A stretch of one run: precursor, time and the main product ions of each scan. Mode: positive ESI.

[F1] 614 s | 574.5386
158.968	0.289
219.200	0.284
235.132	0.554
267.288	0.360
411.368	0.442
425.381	0.350
438.391	0.467
439.407	0.772
440.397	0.360
476.409	0.320
507.408	0.320
519.495	0.482
537.502	1.000
542.480	0.350
558.492	0.533
559.496	0.284
572.452	0.355
572.517	0.315

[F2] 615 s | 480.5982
109.105	0.644
133.102	0.548
167.069	0.521
227.037	0.589
265.958	0.534
327.947	0.658
349.279	0.521
351.302	0.603
396.287	0.767
413.263	0.562
422.482	0.589
441.341	0.534
446.296	0.603
450.404	0.562
460.397	0.562
465.424	0.685
477.393	0.959
478.437	1.000

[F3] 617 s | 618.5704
338.340	0.328
378.298	0.699
379.302	0.292
392.314	0.266
397.278	0.289
434.359	0.259
448.375	0.392
449.386	0.449
450.388	0.241
478.386	0.320
479.389	0.285
481.371	0.383
489.416	1.000
490.422	0.387
521.403	0.250
530.416	0.416
600.497	0.593
601.502	0.491

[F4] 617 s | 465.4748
158.966	0.440
184.085	0.422
223.094	0.376
242.284	0.752
264.266	0.633
296.323	0.367
300.969	0.376
361.322	0.404
367.330	0.486
424.341	0.477
427.274	0.376
428.721	0.394
440.334	0.505
462.159	0.376
462.403	0.450
463.311	0.431
463.410	1.000
463.499	0.422

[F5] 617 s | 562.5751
80.935	0.188
158.966	0.185
177.165	0.185
188.834	0.185
226.950	0.287
254.285	0.232
266.287	0.499
284.294	0.645
285.303	0.220
302.301	0.226
362.923	0.241
542.496	0.205
543.499	0.217
544.509	1.000
545.515	0.290
559.435	0.197
560.388	0.173
560.502	0.634

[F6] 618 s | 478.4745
213.164	0.444
256.293	0.389
266.280	0.426
270.323	0.454
278.295	0.463
284.291	1.000
285.296	0.389
293.964	0.537
311.139	0.398
365.338	0.389
394.257	0.482
396.293	0.565
419.379	0.416
441.353	0.407
451.320	0.556
460.426	0.482
470.382	0.463
476.325	0.528

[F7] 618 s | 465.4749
130.157	0.400
182.120	0.308
230.186	0.369
242.283	0.593
303.913	0.316
329.112	0.377
338.055	0.331
352.789	0.369
359.376	0.339
362.919	0.346
369.307	0.393
422.396	0.316
422.494	0.346
424.463	0.346
430.292	0.316
434.815	0.362
463.271	0.400
463.414	1.000

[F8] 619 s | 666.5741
171.102	0.351
207.102	0.339
226.948	0.600
239.086	0.315
291.873	0.363
308.886	0.303
326.335	0.454
333.276	0.466
430.917	0.345
453.283	0.442
537.338	0.867
538.421	0.497
578.455	0.303
579.451	0.897
620.463	1.000
621.464	0.600
648.500	0.424
663.467	0.424

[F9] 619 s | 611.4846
109.104	0.798
197.098	0.716
215.069	0.662
264.186	0.798
277.098	0.689
277.176	0.676
287.215	0.662
307.311	0.649
310.220	0.730
325.329	0.703
351.275	0.662
378.305	1.000
454.372	0.662
506.899	0.676
576.390	0.649
608.409	0.635
608.956	0.730
609.448	0.649

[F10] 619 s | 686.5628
114.065	0.107
200.957	0.094
226.872	0.100
226.947	0.112
306.250	0.098
349.234	0.134
378.309	0.124
392.311	0.150
530.417	0.469
531.419	0.168
600.491	0.151
601.213	0.107
601.497	0.175
618.509	1.000
619.505	0.538
640.485	0.175
641.501	0.098
666.257	0.098

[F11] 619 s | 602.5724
115.111	0.375
124.039	0.412
135.047	0.397
214.154	0.397
226.953	0.375
263.126	1.000
301.100	0.404
312.288	0.426
322.236	0.404
335.689	0.375
400.284	0.434
533.357	0.478
537.401	0.522
582.485	0.470
594.801	0.397
599.418	0.647
599.479	0.507
600.493	0.816

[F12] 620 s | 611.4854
123.140	0.833
170.086	0.833
238.063	0.817
244.177	0.767
279.189	0.750
280.188	0.717
319.186	0.884
374.888	0.700
474.374	0.717
490.370	0.750
528.391	0.750
577.378	0.901
589.272	0.784
596.460	0.833
597.471	0.884
598.483	0.984
609.443	1.000
609.672	0.817

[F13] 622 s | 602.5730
185.138	0.585
197.081	0.479
226.955	0.905
240.149	0.596
243.177	0.511
263.124	0.479
326.033	0.553
420.347	0.532
430.908	0.553
465.421	1.000
476.370	0.553
524.316	0.543
542.471	0.479
584.505	0.851
587.506	0.511
599.376	0.660
600.431	0.681
600.500	0.787

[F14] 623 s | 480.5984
160.011	0.613
182.015	0.813
184.034	0.520
191.146	0.707
228.265	0.520
229.276	0.506
232.099	0.506
233.231	0.720
256.090	0.573
266.283	0.680
310.891	0.533
360.322	0.587
419.327	0.600
423.284	0.627
426.282	0.640
477.362	0.693
478.422	1.000
478.487	0.520

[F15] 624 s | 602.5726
115.105	0.255
119.090	0.213
185.132	0.196
214.985	0.187
226.951	0.293
254.285	0.208
301.232	0.298
362.920	0.217
363.280	0.187
465.423	0.251
498.909	0.204
504.395	0.306
548.896	0.208
563.539	0.226
571.366	0.238
599.491	0.238
600.443	0.417
600.497	1.000

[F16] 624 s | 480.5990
94.061	0.446
156.995	0.446
158.961	0.388
186.024	0.417
212.057	0.427
242.278	0.427
256.116	0.515
261.133	0.505
268.147	0.369
307.703	0.427
389.098	0.437
394.260	1.000
442.011	0.485
445.788	0.398
446.078	0.408
466.443	0.388
478.283	0.369
478.429	0.708

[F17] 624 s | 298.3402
118.082	0.331
135.851	0.263
139.128	0.286
152.140	0.271
180.176	0.293
184.885	0.601
223.097	0.308
258.276	0.316
263.154	0.225
267.291	0.271
273.145	0.301
280.298	0.293
283.177	0.346
296.293	1.000

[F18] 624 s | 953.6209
165.092	0.086
466.535	0.132
509.312	0.200
529.217	0.089
539.207	0.224
557.220	0.107
570.162	0.091
615.208	1.000
616.215	0.369
617.215	0.267
618.215	0.153
643.196	0.132
644.206	0.104
645.207	0.093
648.248	0.086
674.232	0.099
776.482	0.106
920.315	0.091

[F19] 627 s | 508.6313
137.131	0.495
149.126	0.412
226.079	0.433
226.136	0.423
226.953	0.557
239.120	0.443
243.071	0.474
256.262	0.557
270.007	0.484
282.317	0.515
288.919	0.474
424.214	0.443
447.390	0.443
492.546	0.505
505.383	0.526
505.424	1.000
506.429	0.773
506.591	0.423

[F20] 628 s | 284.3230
58.932	0.672
97.105	0.672
159.958	0.623
161.002	0.606
172.179	0.705
183.074	1.000
199.033	0.590
202.764	0.688
210.189	0.721
239.147	0.705
241.226	0.934
265.255	0.754
265.718	0.820
266.281	0.771
267.209	0.606
267.287	0.574
268.261	0.771
268.300	0.705

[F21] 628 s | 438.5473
100.078	0.264
174.004	0.300
190.902	0.264
221.187	0.319
225.221	0.264
238.923	0.331
243.282	0.313
295.307	0.386
329.145	0.282
341.363	0.258
360.323	1.000
361.327	0.448
373.784	0.295
394.267	0.534
400.201	0.270
405.414	0.319
428.338	0.319
436.522	0.300

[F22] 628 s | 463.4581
146.853	0.435
158.958	0.435
226.959	0.361
253.058	0.435
337.171	0.343
360.320	0.370
361.327	0.370
385.230	0.407
394.296	0.352
422.298	0.352
449.500	0.379
460.292	0.416
460.877	0.435
461.359	0.611
461.394	1.000

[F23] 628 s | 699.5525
134.094	0.066
135.044	0.058
135.846	0.052
158.963	0.108
205.057	0.056
226.951	0.125
242.064	0.048
307.682	0.049
325.240	0.048
360.323	1.000
361.326	0.245
362.336	0.120
362.926	0.149
363.340	0.109
424.909	0.054
430.910	0.199
498.891	0.097
639.459	0.134

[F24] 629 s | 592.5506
178.082	0.134
184.887	0.170
434.339	0.149
444.334	0.153
446.313	0.149
462.353	1.000
463.359	0.562
478.420	0.138
490.388	0.413
504.249	0.141
542.490	0.125
544.506	0.158
560.498	0.190
589.398	0.177
589.436	0.126
590.388	0.151
590.462	0.455
590.886	0.138

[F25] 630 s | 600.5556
158.962	0.271
195.120	0.326
215.186	0.304
217.108	0.298
266.284	0.282
309.184	0.293
314.310	0.315
359.765	0.282
406.374	0.293
438.399	0.293
477.743	0.276
502.425	0.984
503.434	0.657
563.564	0.320
566.506	0.320
584.505	1.000
585.506	0.552
598.466	0.542

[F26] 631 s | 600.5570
226.953	0.797
284.303	0.515
285.296	0.359
303.309	0.442
411.355	0.418
423.356	0.340
424.377	0.350
430.925	0.340
465.413	0.393
494.455	0.787
502.429	1.000
503.428	0.719
546.511	0.418
563.513	0.350
566.486	0.325
584.503	0.510
585.506	0.384
586.514	0.374

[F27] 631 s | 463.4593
127.147	0.587
139.074	0.550
158.961	0.487
168.071	0.550
226.951	1.000
243.940	0.475
264.050	0.500
275.934	0.512
294.944	0.587
325.961	0.475
369.109	0.913
448.016	0.537
449.019	0.650
456.551	0.487
460.962	0.550
461.298	0.500
461.407	0.700
461.470	0.500

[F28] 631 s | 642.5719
291.191	0.234
472.374	0.886
474.377	0.267
512.407	0.243
513.415	0.593
514.414	0.386
530.418	0.296
554.415	1.000
555.427	0.578
558.450	0.323
559.450	0.207
611.419	0.210
623.464	0.204
624.488	0.341
625.500	0.380
639.381	0.222
640.452	0.407
640.945	0.287

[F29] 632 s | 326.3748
95.084	0.507
98.982	0.781
116.105	0.630
146.118	0.616
158.961	0.493
160.997	0.521
196.130	0.603
210.878	0.534
242.191	0.548
258.714	0.589
261.898	0.712
282.320	0.521
283.860	0.507
284.252	0.739
284.295	1.000
286.285	0.657
286.315	0.521
324.329	0.507

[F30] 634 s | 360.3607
92.064	0.400
158.963	1.000
215.895	0.495
224.040	0.632
226.950	0.747
232.790	0.379
247.098	0.505
257.157	0.400
262.095	0.452
263.023	0.410
294.931	0.421
313.735	0.484
315.255	0.432
358.155	0.558
358.211	0.484

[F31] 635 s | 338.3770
97.104	0.190
109.102	0.294
111.084	0.156
121.101	0.162
135.116	0.138
149.132	0.266
167.144	0.162
181.158	0.140
207.211	0.224
209.184	0.198
226.216	0.280
240.227	0.182
254.247	0.164
282.272	0.150
303.305	0.574
321.314	1.000
322.318	0.254
323.326	0.152

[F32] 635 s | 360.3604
114.867	0.190
116.986	0.219
151.977	0.215
158.965	1.000
162.056	0.245
184.166	0.160
188.902	0.152
201.065	0.219
226.951	0.726
276.946	0.169
284.107	0.224
293.207	0.173
357.379	0.152
358.358	0.190

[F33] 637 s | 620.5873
237.166	0.171
378.296	0.766
379.299	0.310
392.309	0.217
434.360	0.162
448.372	0.232
449.391	0.162
476.407	0.174
477.410	0.188
488.372	0.234
490.387	0.164
506.416	0.415
509.405	0.174
530.419	0.149
531.418	0.203
532.431	0.213
602.509	0.253
618.504	1.000

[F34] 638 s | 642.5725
146.918	0.101
237.184	0.099
287.224	0.093
301.189	0.097
349.300	0.192
417.132	0.103
432.344	0.118
433.352	0.159
436.334	0.097
473.387	0.176
484.427	0.101
490.375	0.135
558.446	0.112
611.928	0.093
624.494	0.178
639.429	0.178
640.444	0.752
640.945	1.000

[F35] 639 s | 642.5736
226.952	0.107
348.291	0.077
379.297	0.083
404.302	0.075
432.343	0.091
433.355	0.190
434.351	0.081
472.372	0.075
473.379	0.097
474.395	0.105
490.389	0.089
514.384	0.270
515.385	0.149
555.422	0.125
556.425	0.092
624.491	0.204
640.445	1.000
640.945	0.974

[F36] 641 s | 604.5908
129.991	0.213
133.012	0.190
171.083	0.209
226.952	0.259
266.284	0.289
284.293	0.323
285.286	0.198
295.155	0.205
322.238	0.217
399.196	0.198
462.387	0.262
566.493	0.365
567.478	0.209
584.514	0.293
586.516	0.304
587.544	0.498
601.497	1.000
602.512	0.738

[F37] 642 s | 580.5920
141.089	0.066
149.137	0.061
173.122	0.070
196.168	0.064
224.167	0.082
226.951	0.069
266.284	0.138
284.293	0.257
285.294	0.076
448.418	0.138
449.416	0.068
466.424	1.000
467.427	0.398
468.430	0.069
561.502	0.084
562.517	0.095
563.538	0.062
578.510	0.160

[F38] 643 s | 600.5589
143.084	0.512
226.948	1.000
266.282	0.500
267.282	0.465
284.293	0.718
302.299	0.430
368.308	0.365
422.354	0.377
462.394	0.412
466.425	0.636
467.425	0.959
546.517	0.447
563.517	0.571
564.536	0.695
566.486	0.365
584.502	0.683
585.508	0.383
598.451	0.606

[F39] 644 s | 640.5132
178.089	0.170
280.192	0.154
474.353	0.899
475.350	0.294
476.356	0.216
514.381	1.000
515.388	0.157
516.404	0.359
540.416	0.167
544.383	0.167
574.480	0.176
600.375	0.190
623.175	0.180
624.514	0.461
637.361	0.258
637.453	0.190
637.939	0.232
638.482	0.324

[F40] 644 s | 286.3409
169.093	0.113
216.915	0.080
243.880	0.087
265.036	0.085
284.292	1.000

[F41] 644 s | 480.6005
149.125	0.826
179.145	1.000
217.934	0.847
247.247	0.957
280.196	0.782
336.226	0.782
391.028	0.934
396.108	1.000
441.305	0.782
456.293	0.760
456.842	0.913
463.414	0.782
465.374	0.760
477.352	0.913
478.418	0.739

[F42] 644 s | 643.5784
107.013	0.042
226.946	0.121
433.347	0.049
474.355	0.207
475.354	0.089
514.386	0.137
515.389	0.057
516.398	0.088
517.401	0.108
556.439	0.049
611.924	0.058
624.500	0.052
626.500	0.044
632.263	0.042
640.444	1.000
640.946	0.225
641.447	0.312
641.941	0.075

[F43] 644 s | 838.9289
158.965	0.168
226.951	1.000
227.951	0.091
278.214	0.097
297.147	0.099
329.366	0.091
352.897	0.095
362.928	0.135
368.109	0.104
388.255	0.091
399.213	0.093
418.855	0.097
430.916	0.139
438.504	0.172
532.444	0.104
566.885	0.182
604.519	0.099
702.859	0.176

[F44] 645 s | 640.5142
226.951	0.898
320.265	0.472
375.352	0.441
378.303	0.472
418.302	0.409
433.350	0.567
467.428	0.433
473.387	0.441
474.363	0.512
504.431	0.402
514.390	1.000
515.389	0.551
516.402	0.811
607.406	0.465
615.066	0.417
624.507	0.504
637.313	0.606
637.522	0.457

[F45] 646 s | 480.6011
142.941	0.944
166.893	0.685
175.998	0.740
228.242	0.796
228.266	0.666
270.316	0.704
311.106	1.000
320.329	0.740
331.178	0.759
338.221	0.778
422.450	0.778
429.242	0.814
433.241	0.759
441.298	0.926
441.359	0.685
461.279	0.814
465.382	0.704
477.433	0.889

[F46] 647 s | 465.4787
56.050	0.084
124.078	0.086
158.970	0.075
159.970	0.070
180.124	0.063
243.939	0.066
265.963	0.070
327.895	0.063
367.652	0.064
379.136	0.075
381.666	0.064
395.210	0.066
443.242	0.087
462.426	0.212
463.272	0.070
463.414	1.000

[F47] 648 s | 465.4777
123.118	0.094
158.966	0.131
226.952	0.368
227.955	0.104
231.040	0.090
258.891	0.119
318.853	0.090
324.836	0.090
326.872	0.092
333.318	0.123
394.202	0.098
427.355	0.190
427.405	0.104
456.986	0.092
462.425	0.147
463.281	0.125
463.414	1.000
463.783	0.190

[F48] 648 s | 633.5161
91.051	0.146
131.087	0.152
158.961	0.501
211.093	0.612
226.952	0.867
227.954	0.146
243.951	0.162
272.207	0.162
292.232	0.149
348.225	0.159
362.926	0.508
430.911	1.000
448.270	0.165
472.375	0.146
498.900	0.375
625.168	0.142
630.401	0.146
631.440	0.178

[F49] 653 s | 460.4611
134.976	0.364
158.964	0.818
167.068	0.355
184.900	0.473
226.906	0.355
226.951	1.000
245.873	0.491
275.813	0.446
373.223	0.409
377.193	0.382
393.206	0.609
395.004	0.355
445.395	0.364
457.366	0.409
458.229	0.391
458.320	0.336
458.364	0.691
458.471	0.455

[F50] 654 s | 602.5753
90.977	0.217
123.938	0.217
147.004	0.204
175.107	0.204
226.950	0.677
254.285	0.376
285.302	0.239
304.240	0.235
376.657	0.199
379.925	0.270
387.277	0.248
430.927	0.212
448.394	0.274
463.420	0.204
536.464	0.248
554.829	0.204
584.518	0.208
600.495	1.000

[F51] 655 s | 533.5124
99.865	0.424
119.085	0.364
124.124	0.352
143.085	0.497
147.115	0.497
161.130	0.339
196.126	0.352
208.125	0.600
209.129	0.339
226.955	1.000
235.151	0.400
265.195	0.449
400.318	0.339
444.374	1.000
465.431	0.339
466.329	0.418
514.460	0.370
531.377	0.582

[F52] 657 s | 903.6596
158.966	0.693
226.951	1.000
362.921	0.781
363.929	0.344
430.917	0.448
498.906	0.536
538.268	0.708
565.249	0.339
581.278	0.438
582.270	0.354
606.251	0.547
607.254	0.443
625.273	0.766
626.265	0.745
634.874	0.349
702.860	0.365
770.845	0.516
886.550	0.312

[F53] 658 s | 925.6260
226.951	0.427
525.218	0.839
526.218	0.540
527.220	0.252
543.225	0.781
544.223	0.573
545.223	0.262
555.189	0.278
556.190	0.184
556.230	0.191
559.230	0.295
560.219	0.283
587.211	1.000
588.215	0.578
589.216	0.483
629.222	0.203
646.227	0.594
923.030	0.285

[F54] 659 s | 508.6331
149.079	0.821
236.230	0.776
253.140	0.567
256.263	0.761
256.293	0.553
259.018	0.567
306.894	0.642
337.302	0.642
373.175	0.776
374.874	1.000
402.436	0.582
439.139	0.687
443.358	0.627
505.380	0.896
505.415	0.642
506.400	0.776
506.431	0.597
507.123	0.597

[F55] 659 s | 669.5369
158.967	0.727
226.952	1.000
283.259	0.472
305.142	0.548
348.290	0.576
362.928	0.708
400.797	0.698
418.137	0.491
458.368	0.651
498.908	0.689
510.408	0.491
536.859	0.585
540.394	0.491
605.527	0.557
650.522	0.651
666.477	0.736
666.976	0.481
667.513	0.538

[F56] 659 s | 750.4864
226.951	0.178
305.175	0.092
453.131	0.075
494.567	0.193
517.128	0.072
519.515	0.072
650.720	0.072
653.319	0.090
663.610	0.083
693.348	0.105
694.358	0.089
695.375	0.104
709.379	1.000
710.389	0.563
711.381	0.634
712.386	0.163
746.843	0.172
747.860	0.111

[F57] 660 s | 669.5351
158.972	0.361
226.952	1.000
245.126	0.298
311.287	0.405
362.927	0.646
362.961	0.316
459.366	0.374
540.351	0.310
540.398	0.551
541.407	0.462
554.887	0.304
574.437	0.329
602.473	0.411
602.514	0.316
604.523	0.607
650.525	0.316
667.416	0.766
667.505	0.310

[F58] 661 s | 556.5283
123.116	0.460
129.070	0.338
153.063	0.360
169.104	0.367
221.133	0.302
226.959	0.324
268.935	0.295
305.174	0.288
333.251	0.281
377.195	0.338
410.435	0.310
496.896	0.302
508.551	0.489
553.379	1.000
553.533	0.302
553.888	0.547
554.378	0.317
554.488	0.281

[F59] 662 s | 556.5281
109.094	0.366
211.101	0.336
294.937	0.519
339.076	0.404
352.900	0.351
392.002	0.412
420.354	0.351
430.093	0.343
443.281	0.481
489.388	0.351
508.546	0.908
553.381	0.961
553.608	0.618
553.876	1.000
554.384	0.832
554.444	0.786
554.879	0.442
554.988	0.412

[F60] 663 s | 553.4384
93.069	0.456
124.038	0.440
158.965	0.376
173.131	0.384
279.135	0.368
307.248	0.424
379.307	0.424
420.879	0.504
487.392	0.440
508.547	1.000
509.547	0.392
516.801	0.384
538.464	0.384
550.475	0.456
550.634	0.992
550.709	0.488
551.365	0.616
551.826	0.384

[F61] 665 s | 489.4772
156.093	0.390
226.949	0.407
242.286	0.398
252.270	0.424
262.265	0.424
283.896	0.356
285.191	0.475
324.353	0.356
352.891	0.356
381.038	0.483
382.021	0.398
388.351	1.000
422.228	0.381
449.799	0.381
450.951	0.449
486.346	0.424
486.491	0.390
487.371	0.661

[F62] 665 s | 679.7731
107.967	0.091
263.126	0.105
291.160	0.084
340.355	1.000
341.359	0.254
358.241	0.087
379.916	0.086
389.367	0.081
438.502	0.091
592.487	0.087
599.121	0.077
613.318	0.084
620.271	0.098
642.585	0.084
643.936	0.077
677.444	0.204
677.467	0.137
677.477	0.146

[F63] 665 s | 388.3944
124.978	0.380
133.960	0.345
160.034	0.345
163.112	0.416
167.002	0.407
206.133	0.354
223.088	0.327
236.096	0.354
252.875	0.434
253.869	0.380
289.183	0.460
320.913	0.354
333.179	0.389
345.227	1.000
346.241	0.345
385.238	0.389
386.269	0.354
386.334	0.372

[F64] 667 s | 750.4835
226.951	0.041
388.351	0.065
389.354	0.032
693.349	0.059
695.341	0.041
696.349	0.036
709.380	1.000
710.384	0.520
711.380	0.496
712.382	0.178
713.388	0.051

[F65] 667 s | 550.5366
98.098	0.399
123.116	0.341
171.121	0.544
188.116	0.355
197.132	0.348
203.189	0.399
226.168	0.362
232.126	0.413
241.198	0.355
267.160	0.348
327.897	0.406
424.210	0.406
460.924	0.384
497.274	0.877
497.318	0.456
508.542	1.000
543.858	0.391
548.469	0.486

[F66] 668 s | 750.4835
226.951	0.033
693.349	0.085
695.351	0.077
709.380	1.000
710.383	0.631
711.381	0.685
712.381	0.314
713.382	0.058
747.856	0.047

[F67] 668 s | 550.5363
142.084	0.032
262.177	0.032
307.110	0.075
419.229	0.038
441.217	0.158
442.231	0.059
475.302	0.036
497.277	1.000
498.280	0.332
499.278	0.033
508.541	0.069
509.546	0.040
548.437	0.034

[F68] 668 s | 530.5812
158.960	0.398
170.185	0.237
226.952	0.597
252.274	0.370
266.292	0.284
270.285	0.393
271.299	0.232
429.335	0.237
463.374	0.322
463.411	0.265
464.416	0.246
493.487	0.237
509.411	0.275
510.488	0.374
511.481	0.408
516.481	0.313
528.497	1.000
528.559	0.517

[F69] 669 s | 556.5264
290.180	0.042
420.961	0.038
441.214	0.140
443.223	0.046
497.278	1.000
497.387	0.048
498.284	0.799
498.351	0.054
499.283	0.102
507.441	0.040
508.541	0.156
509.546	0.038
516.508	0.043
553.349	0.037
553.362	0.038
554.376	0.062
554.455	0.073
554.869	0.060

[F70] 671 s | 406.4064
133.136	0.468
135.148	0.404
147.153	0.681
161.170	0.606
203.226	1.000
217.238	0.415
223.168	0.436
228.013	0.521
270.026	0.479
319.393	0.436
374.257	0.542
400.861	0.425
404.271	0.521
404.470	0.330

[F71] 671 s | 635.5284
159.000	0.254
187.970	0.141
211.143	1.000
227.004	0.497
247.183	0.120
283.327	0.132
313.154	0.132
363.012	0.490
431.018	0.317
450.781	0.129
549.501	0.117
598.549	0.132
617.602	0.315
618.609	0.141
632.587	0.168
633.574	0.222
633.667	0.220
633.708	0.210

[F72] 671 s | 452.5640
181.956	0.709
193.906	0.709
200.910	0.800
201.121	0.782
264.016	0.800
335.240	0.945
349.046	0.655
370.012	0.927
385.267	0.782
394.967	0.746
402.033	0.927
417.977	0.836
420.389	0.709
449.476	0.764
449.506	0.800
449.827	0.727
449.974	0.691
450.499	1.000

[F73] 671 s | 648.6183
233.228	0.261
350.347	0.802
352.363	0.243
378.400	0.257
390.418	0.284
392.413	0.320
420.443	0.478
421.446	0.279
448.490	0.261
449.484	0.266
462.494	0.324
516.521	0.261
534.568	0.261
607.330	0.261
630.698	0.663
645.631	0.446
646.594	0.360
646.689	1.000

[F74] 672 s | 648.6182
159.001	0.341
227.005	0.454
264.214	0.324
337.349	0.364
350.349	0.841
364.369	0.557
392.405	0.369
442.973	0.409
463.503	0.392
505.564	0.415
516.015	0.386
516.529	0.358
537.565	0.352
546.577	1.000
614.555	0.494
630.693	0.517
645.645	0.659
646.680	0.739

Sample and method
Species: Cyanobacteria
Acquired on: maXis
Preparation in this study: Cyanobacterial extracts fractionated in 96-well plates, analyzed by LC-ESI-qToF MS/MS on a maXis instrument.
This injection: method: LC-ESI-qToF MS/MS, maXis
Title: Cyanobacteria
